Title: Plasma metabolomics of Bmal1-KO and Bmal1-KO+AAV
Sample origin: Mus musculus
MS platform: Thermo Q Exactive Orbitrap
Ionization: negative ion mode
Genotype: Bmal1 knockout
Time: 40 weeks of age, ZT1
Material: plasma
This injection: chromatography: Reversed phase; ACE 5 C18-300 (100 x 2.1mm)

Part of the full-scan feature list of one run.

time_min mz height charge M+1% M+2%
0.84 180.973 1.1e5 - - -
0.84 222.868 1.0e5 - - -
0.84 242.042 4.4e5 - - -
0.84 351.141 2.4e5 - - -
0.84 292.807 2.0e5 - - -
0.84 308.098 1.6e5 - - -
0.84 296.801 1.2e5 - - -
0.85 290.925 5.6e5 - - -
0.85 146.947 5.5e5 - - -
0.85 308.930 3.6e5 - - -
0.85 164.836 3.4e5 - - -
0.85 280.826 1.8e5 - - -
0.85 229.036 1.7e5 - - -
0.85 292.922 1.3e5 - - -
0.85 339.140 1.2e5 - - -
0.85 288.928 8.7e5 - - -
0.85 158.034 8.1e5 - - -
0.85 199.805 5.9e5 - - -
0.85 97.004 4.6e5 - - -
0.85 166.029 3.2e5 - - -
0.85 239.065 2.7e5 - - -
0.85 346.887 2.0e5 - - -
0.85 351.057 2.0e5 - - -
0.85 330.913 1.9e5 - - -
0.85 134.895 1.9e5 - - -
0.85 304.901 1.8e5 - - -
0.85 326.901 1.7e5 - - -
0.85 198.840 1.6e5 - - -
0.85 344.954 1.3e5 - - -
0.85 346.950 1.3e5 - - -
0.85 157.241 1.2e5 - - -
0.85 286.994 1.2e5 - - -
0.85 156.830 1.2e5 - - -
0.85 325.924 1.1e5 - - -
0.85 276.948 1.1e5 - - -
0.85 223.988 1.0e5 - - -
0.85 274.951 6.2e5 - - -
0.85 310.927 3.4e5 - - -
0.85 294.803 2.3e5 - - -
0.85 269.963 1.6e5 - - -
